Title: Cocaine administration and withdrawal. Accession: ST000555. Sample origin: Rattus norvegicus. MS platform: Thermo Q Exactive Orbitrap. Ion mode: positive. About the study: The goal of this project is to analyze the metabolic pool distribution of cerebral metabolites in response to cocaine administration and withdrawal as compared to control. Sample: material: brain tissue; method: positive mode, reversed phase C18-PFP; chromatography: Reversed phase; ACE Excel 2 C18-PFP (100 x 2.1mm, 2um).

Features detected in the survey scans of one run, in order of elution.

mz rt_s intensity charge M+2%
659.4 351 4.4e4 1 -
368.3 351 4.3e4 - -
689.5 351 4.1e4 - -
945.4 351 3.8e4 - -
577.6 351 3.7e4 - -
729.5 351 3.7e4 - -
374.0 351 3.5e4 - -
657.7 351 3.5e4 - -
900.6 351 3.4e4 1 -
585.5 351 3.2e4 - -
669.5 351 3.1e4 - -
445.3 351 3.0e4 - -
790.3 351 2.9e4 - -
682.2 351 1.2e5 1 -
903.9 351 1.0e5 1 -
698.2 351 7.5e4 - -
737.8 351 6.8e4 - -
882.9 351 5.2e4 - -
685.3 351 4.9e4 - -
659.2 351 4.3e4 - -
745.2 351 4.1e4 1 -
210.2 351 4.1e4 - -
664.3 351 4.0e4 - -
315.0 351 4.0e4 - -
407.5 351 3.8e4 - -
765.5 351 3.5e4 - -
752.4 351 3.4e4 - -
570.1 351 3.1e4 - -
579.4 351 2.9e4 - -
493.1 351 2.9e4 - -
723.6 351 2.8e4 - -
934.2 351 2.8e4 - -
905.6 352 1.0e5 - -
393.4 352 8.4e4 - -
697.4 352 6.6e4 - -
944.6 352 5.9e4 1 -
389.2 352 5.4e4 - -
884.9 352 4.7e4 - -
642.2 352 4.7e4 - -
688.5 352 4.4e4 - -
791.4 352 4.1e4 - -
959.6 352 3.9e4 1 -
868.8 352 3.7e4 - -
730.0 352 3.4e4 - -
940.7 352 3.3e4 - -
768.5 352 3.2e4 - -
399.2 352 3.1e4 - -
535.5 352 2.9e4 - -
992.6 352 2.8e4 - -
947.8 352 2.7e4 1 -
388.1 352 1.3e5 - -
373.0 352 7.1e4 - -
969.5 352 5.8e4 - -
970.6 352 5.7e4 - -
387.3 352 5.2e4 - -
963.6 352 4.5e4 - -
876.6 352 4.4e4 - -
978.0 352 4.3e4 1 -
750.6 352 4.3e4 - -
662.7 352 3.2e4 - -
404.2 353 4.1e4 - -
942.0 353 3.7e4 - -
973.2 353 3.4e4 - -
767.3 353 3.0e4 - -
104.3 353 5.1e4 - -
658.2 353 3.8e4 - -
901.0 353 3.2e4 - -
456.0 353 3.5e4 - -
982.5 353 2.8e4 - -
165.0 354 4.7e4 - -
911.7 354 3.3e4 - -
974.8 354 4.0e4 - -
336.3 354 3.2e4 - -
883.4 354 3.2e4 1 -
450.4 355 7.5e4 - -
728.0 355 3.0e4 - -
453.4 356 9.0e4 - -
510.5 356 4.7e4 - -
881.7 356 4.4e4 1 -
484.6 356 3.5e4 - -
876.2 356 2.7e4 - -
375.8 356 2.7e4 - -
619.6 356 8.0e4 - -
510.2 356 5.9e4 - -
817.5 356 3.0e4 - -
409.7 357 1.2e5 - -
619.3 357 1.2e5 - -
185.1 357 1.0e5 - -
603.6 357 9.4e4 - -
153.2 357 9.3e4 - -
265.0 357 8.9e4 - -
802.0 357 8.5e4 - -
801.0 357 6.6e4 - -
623.2 357 4.9e4 - -
904.9 357 4.7e4 1 -
818.6 357 4.7e4 - -
459.3 357 4.3e4 1 -
906.9 357 4.0e4 - -
912.8 357 3.6e4 - -
890.9 357 3.3e4 - -
485.2 357 3.3e4 - -
862.8 357 2.9e4 - -
802.7 357 1.2e5 - -
495.7 357 1.2e5 1 -
438.8 357 1.1e5 - -
728.3 357 8.2e4 - -
528.5 357 7.9e4 - -
439.3 357 7.9e4 - -
903.6 357 6.9e4 - -
611.7 357 6.6e4 - -
729.3 357 6.4e4 - -
483.5 357 5.6e4 - -
819.2 357 5.5e4 1 -
879.8 357 4.7e4 - -
681.1 357 3.5e4 - -
531.9 357 3.2e4 - -
859.5 357 3.0e4 - -
849.7 357 2.9e4 - -
826.4 357 1.2e5 1 21
440.2 357 5.8e4 - -
529.6 357 5.2e4 - -
711.6 357 4.7e4 - -
497.2 357 4.2e4 - -
511.3 357 3.1e4 - -
865.1 357 3.0e4 - -
888.9 357 2.9e4 - -
426.3 358 5.0e4 - -
930.1 358 3.7e4 - -
530.5 358 3.2e4 - -
931.6 358 3.0e4 1 -
452.8 358 2.8e4 - -
526.4 358 3.0e4 - -
505.2 359 3.9e4 - -
482.2 359 3.5e4 - -
506.4 359 3.1e4 - -
391.1 359 6.7e4 - -
657.6 359 5.3e4 - -
698.0 359 4.2e4 1 -
507.3 359 3.2e4 - -
573.9 359 2.9e4 - -
312.2 360 9.3e4 - -
503.2 360 4.3e4 - -
390.3 360 3.7e4 - -
925.5 360 3.5e4 1 -
923.3 360 3.0e4 - -
927.3 360 3.8e4 - -
504.2 360 2.8e4 - -
314.8 361 6.8e4 - -
582.2 361 3.7e4 - -
641.0 361 3.4e4 - -
530.4 361 3.3e4 - -
548.7 361 2.9e4 - -
861.8 361 2.9e4 - -
679.8 361 2.8e4 - -
281.9 361 7.2e4 - -
552.3 361 4.0e4 - -
302.9 361 3.5e4 - -
379.0 361 3.5e4 - -
577.8 361 3.1e4 - -
422.5 361 3.1e4 - -
383.0 361 2.9e4 - -
232.3 361 2.9e4 - -
546.2 361 2.8e4 - -
334.8 361 7.9e4 1 -
531.4 361 7.1e4 - -
376.9 361 5.9e4 - -
313.1 361 5.6e4 - -
315.8 361 4.3e4 - -
320.8 361 4.1e4 - -
573.0 361 4.0e4 - -
583.1 361 3.6e4 - -
423.5 361 3.6e4 - -
316.8 361 3.5e4 - -
428.6 361 3.3e4 - -
614.4 361 3.2e4 - -
440.5 361 3.2e4 - -
620.2 361 3.1e4 - -
400.2 361 3.1e4 - -
539.3 361 2.8e4 - -
190.1 361 2.8e4 - -
533.2 362 1.2e5 - -
274.6 362 1.2e5 - -
314.5 362 1.2e5 - -
262.8 362 1.0e5 1 -
101.2 362 9.6e4 - -
314.0 362 7.8e4 - -
534.2 362 7.3e4 1 -
299.1 362 6.3e4 - -
242.9 362 5.9e4 - -
273.0 362 5.2e4 - -
237.1 362 4.5e4 - -
537.4 362 4.4e4 - -
612.3 362 4.1e4 - -
286.1 362 4.1e4 - -
281.1 362 4.0e4 - -
192.2 362 3.8e4 - -
563.5 362 3.7e4 - -
356.8 362 3.6e4 - -
384.9 362 3.6e4 - -
285.0 362 3.6e4 - -
193.0 362 3.5e4 - -
536.1 362 3.4e4 - -
567.1 362 3.4e4 - -
551.7 362 3.3e4 - -
298.2 362 3.3e4 - -
569.5 362 3.3e4 - -
523.3 362 3.2e4 - -
296.2 362 3.1e4 - -
580.2 362 3.0e4 - -
570.3 362 3.0e4 - -
297.1 362 2.8e4 - -
231.0 362 2.8e4 - -
428.0 362 2.8e4 - -
528.6 362 2.8e4 - -
300.1 362 9.9e4 - -
251.1 362 8.3e4 - -
287.1 362 7.6e4 - -
256.2 362 6.9e4 - -
260.8 362 6.7e4 - -
408.9 362 6.3e4 - -
268.0 362 5.5e4 - -
248.9 362 4.9e4 - -
424.5 362 4.2e4 - -
538.4 362 4.0e4 - -
302.1 362 3.9e4 - -
320.0 362 3.9e4 - -
322.9 362 3.6e4 - -
318.9 362 3.5e4 - -
306.3 362 3.5e4 - -
514.3 362 3.4e4 - -
229.0 362 3.4e4 - -
370.4 362 3.3e4 - -
272.1 362 3.1e4 - -
647.5 362 3.1e4 - -
358.9 362 2.9e4 - -
317.8 362 2.9e4 - -
521.1 362 2.8e4 - -
277.0 362 2.7e4 - -
274.0 363 4.7e4 - -
227.0 363 3.0e4 - -
524.3 363 2.8e4 - -
628.2 363 3.4e4 - -
708.3 363 4.4e4 - -
570.6 363 2.9e4 - -
640.2 364 5.9e4 - -
564.6 364 5.6e4 1 -
566.6 364 5.4e4 - -
567.6 364 5.2e4 - -
568.7 364 4.7e4 - -
409.5 364 3.7e4 - -
802.4 364 3.5e4 - -
804.6 364 3.5e4 - -
569.9 364 3.4e4 - -
443.6 364 3.2e4 - -
811.5 364 3.0e4 - -
790.5 364 3.0e4 - -
936.3 364 2.9e4 - -
666.3 364 8.6e4 1 -
714.3 364 8.3e4 - -
415.0 364 7.5e4 - -
591.3 364 6.1e4 - -
655.3 364 6.0e4 - -
437.1 364 4.3e4 - -
596.3 364 4.3e4 - -
806.0 364 3.7e4 - -
403.0 364 3.7e4 - -
494.2 364 3.6e4 - -
709.3 364 3.6e4 - -
804.2 364 3.4e4 - -
880.3 364 3.4e4 - -
435.4 364 3.4e4 - -
682.4 364 3.0e4 - -
378.2 364 2.8e4 - -
649.7 364 2.7e4 - -
663.5 365 1.2e5 - -
412.1 365 9.9e4 - -
664.6 365 8.9e4 - -
654.2 365 8.8e4 - -
414.1 365 8.0e4 - -
662.5 365 7.4e4 - -
693.2 365 4.6e4 - -
695.9 365 4.2e4 - -
692.3 365 4.2e4 - -
756.5 365 3.6e4 1 -
730.4 365 3.5e4 - -
433.3 365 3.2e4 - -
95.7 365 2.9e4 - -
495.8 365 2.8e4 - -
904.6 365 2.8e4 - -
703.6 365 2.7e4 - -
393.1 365 1.1e5 - -
410.2 365 8.1e4 - -
688.2 365 7.7e4 - -
694.2 365 7.1e4 - -
656.6 365 5.8e4 - -
394.3 365 5.2e4 - -
641.4 365 5.1e4 - -
489.3 365 4.9e4 1 -
727.5 365 4.8e4 - -
696.3 365 4.4e4 - -
668.2 365 4.0e4 - -
730.0 365 3.9e4 1 -
505.7 365 3.4e4 - -
566.2 365 3.4e4 - -
528.3 365 3.3e4 - -
413.0 366 1.2e5 - -
657.6 366 1.1e5 - -
610.3 366 9.3e4 - -
688.4 366 9.3e4 - -
698.1 366 9.2e4 1 -
404.9 366 8.9e4 1 -
436.4 366 7.8e4 - -
656.2 366 6.0e4 - -
687.3 366 4.9e4 - -
494.7 366 4.8e4 - -
693.5 366 4.6e4 - -
520.3 366 4.6e4 - -
691.3 366 4.5e4 - -
437.7 366 4.3e4 - -
407.1 366 4.2e4 - -
713.5 366 4.1e4 - -
376.1 366 3.7e4 - -
681.5 366 3.2e4 - -
686.3 366 3.1e4 - -
498.5 366 2.8e4 - -
607.6 366 9.0e4 - -
604.3 366 8.7e4 - -
402.1 366 3.9e4 - -
715.3 366 3.8e4 - -
492.3 366 3.2e4 - -
592.3 366 3.2e4 - -
716.3 366 3.0e4 - -
652.1 366 2.8e4 - -
683.4 366 2.8e4 - -
597.3 366 2.8e4 - -
435.9 366 4.7e4 - -
756.2 366 4.2e4 - -
519.7 366 3.3e4 - -
842.4 366 3.2e4 1 -
553.8 366 3.2e4 - -
690.0 366 3.1e4 - -
568.3 366 2.7e4 - -
684.3 367 7.2e4 1 -
605.4 367 6.9e4 - -
675.2 367 5.3e4 1 -
738.4 367 5.2e4 1 -
740.4 367 4.2e4 1 -
780.4 367 3.7e4 1 -
699.1 367 3.6e4 - -
977.8 367 3.5e4 - -
881.5 367 3.4e4 - -
736.6 367 3.3e4 - -
527.5 367 3.1e4 - -
356.1 367 3.0e4 - -
929.3 367 3.0e4 1 -
439.0 367 2.9e4 - -
700.2 367 1.1e5 - -
355.0 367 7.1e4 - -
404.4 367 5.9e4 - -
598.2 367 5.8e4 1 -
104.3 367 5.6e4 - -
642.4 367 4.6e4 - -
399.1 367 3.6e4 - -
419.2 368 4.3e4 - -
354.5 368 3.6e4 - -
864.5 368 3.5e4 - -
546.0 368 3.3e4 - -
590.4 368 2.7e4 - -
639.8 369 6.9e4 - -
701.3 369 5.1e4 - -
299.5 369 4.3e4 - -
286.3 369 4.2e4 - -
423.2 369 3.4e4 - -
404.0 369 3.3e4 - -
692.5 369 2.9e4 - -
816.6 369 2.9e4 - -
633.5 370 4.3e4 - -
364.1 370 3.4e4 - -
903.6 370 2.8e4 - -
602.4 370 4.1e4 - -
639.5 370 3.2e4 - -
584.3 370 2.7e4 - -
714.0 370 5.0e4 - -
268.0 370 4.6e4 - -
483.5 370 4.1e4 - -
580.2 370 3.4e4 - -
240.3 370 3.1e4 - -
581.4 370 2.9e4 - -
538.2 370 2.8e4 - -
484.2 371 8.6e4 1 -
641.9 371 4.3e4 - -
234.0 371 3.8e4 - -
864.8 371 3.6e4 - -
369.4 371 4.4e4 - -
286.7 371 4.0e4 - -
313.4 372 4.1e4 - -
690.3 372 4.1e4 - -
636.3 372 3.3e4 - -
314.2 372 8.6e4 - -
288.9 372 5.4e4 - -
